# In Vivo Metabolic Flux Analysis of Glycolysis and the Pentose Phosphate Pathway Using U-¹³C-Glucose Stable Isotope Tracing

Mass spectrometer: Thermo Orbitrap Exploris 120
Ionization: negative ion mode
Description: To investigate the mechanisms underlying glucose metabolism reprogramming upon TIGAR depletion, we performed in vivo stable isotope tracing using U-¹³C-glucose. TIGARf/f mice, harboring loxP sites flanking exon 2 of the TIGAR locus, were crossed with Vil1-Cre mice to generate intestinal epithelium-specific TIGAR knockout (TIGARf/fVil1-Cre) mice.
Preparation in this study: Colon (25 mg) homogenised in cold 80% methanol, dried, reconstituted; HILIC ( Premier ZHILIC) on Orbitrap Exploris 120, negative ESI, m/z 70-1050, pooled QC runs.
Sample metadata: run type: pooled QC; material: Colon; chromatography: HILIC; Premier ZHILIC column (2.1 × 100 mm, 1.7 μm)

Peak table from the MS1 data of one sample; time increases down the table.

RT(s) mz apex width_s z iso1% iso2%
384 111.020 6.5e4 8 - - -
384 98.025 3.3e4 3 - - -
385 85.004 2.3e5 8 - - -
385 96.960 1.1e5 3 - - -
385 116.007 5.7e4 2 - - -
385 108.032 4.1e4 2 - - -
386 75.009 4.4e4 4 - - -
386 92.013 3.9e4 4 - - -
387 112.012 1.2e5 5 - - -
387 85.029 2.5e5 8 - - -
387 104.013 5.5e4 2 - - -
388 95.025 8.7e4 5 1 6 -
388 113.024 3.3e4 4 1 8 -
388 98.025 5.8e4 4 - - -
388 108.032 3.7e4 3 - - -
389 96.009 6.1e4 7 1 6 -
390 98.025 6.2e4 4 1 5 -
390 124.007 3.6e4 2 - - -
390 78.919 2.9e4 2 - - -
391 118.927 5.9e4 2 - - -
391 132.030 4.9e4 2 - - -
391 101.024 3.5e4 4 - - -
391 73.029 1.8e5 7 - - -
391 126.031 4.2e4 7 - - -
392 85.004 2.2e5 3 - - -
392 96.970 1.8e5 6 - - -
392 145.027 9.8e4 6 - - -
392 99.926 6.6e4 3 - - -
392 114.056 5.6e4 3 - - -
392 136.892 1.7e5 5 - - -
392 80.002 1.3e5 3 - - -
392 74.025 1.0e5 6 - - -
392 116.007 7.9e4 6 - - -
392 132.030 6.8e4 11 - - -
392 101.061 6.5e4 16 - - -
392 92.013 4.9e4 14 - - -
392 96.009 4.4e4 21 - - -
392 112.999 4.3e4 11 - - -
393 104.013 6.9e4 2 - - -
393 135.895 6.0e4 51 - - -
393 83.014 3.0e4 25 - - -
393 122.035 2.6e4 7 - - -
393 118.933 2.5e4 3 - - -
393 78.959 2.2e5 4 - - -
393 94.981 1.2e5 17 - - -
393 112.986 8.9e4 2 - - -
393 76.970 4.7e4 6 - - -
393 96.970 2.0e5 3 - - -
393 147.030 1.8e5 10 - - -
393 135.042 1.5e5 6 - - -
393 121.016 1.1e5 5 - - -
393 111.020 6.8e4 10 - - -
393 98.949 5.5e4 12 - - -
393 108.032 4.3e4 3 - - -
394 145.027 1.0e5 5 - - -
394 72.993 9.6e4 4 - - -
394 109.016 7.1e4 5 - - -
394 112.999 4.1e4 4 - - -
394 83.025 3.2e4 12 - - -
394 85.004 2.2e5 4 - - -
394 73.029 1.8e5 13 - - -
394 116.007 7.5e4 19 - - -
394 75.009 5.4e4 6 - - -
394 118.933 3.1e4 2 - - -
394 116.923 2.6e4 9 - - -
394 137.892 2.0e4 53 - - -
395 74.025 1.1e5 4 1 4 -
395 80.917 6.4e4 6 - - -
395 99.009 4.0e4 54 - - -
395 133.008 3.9e4 10 - - -
395 78.919 6.8e4 5 - - -
395 126.905 3.5e4 6 - - -
396 78.959 2.1e5 7 - - -
396 73.029 1.7e5 1 - - -
396 80.002 1.4e5 6 - - -
396 154.062 3.3e4 37 1 9 -
396 112.923 2.9e4 23 - - -
396 122.035 2.4e4 5 - - -
396 90.028 2.3e4 54 - - -
396 128.035 1.5e5 37 - - -
396 94.981 1.1e5 3 - - -
396 124.007 5.6e4 9 - - -
397 72.993 7.8e4 3 - - -
397 116.934 2.9e4 14 - - -
397 133.027 2.2e4 61 - - -
398 74.025 9.8e4 2 - - -
398 98.025 3.9e4 7 - - -
398 96.970 1.8e5 4 - - -
398 116.932 7.8e4 2 1 9 41
398 78.919 7.0e4 5 - - -
398 116.935 3.1e4 2 - - -
399 126.905 3.3e4 4 - - -
399 116.924 2.4e4 11 - - -
399 82.954 5.7e4 8 - - -
399 93.009 2.3e4 37 - - -
399 85.004 2.3e5 5 - - -
399 94.981 1.2e5 5 - - -
399 118.927 1.1e5 9 - - -
399 74.025 9.9e4 2 - - -
400 79.957 7.3e4 2 - - -
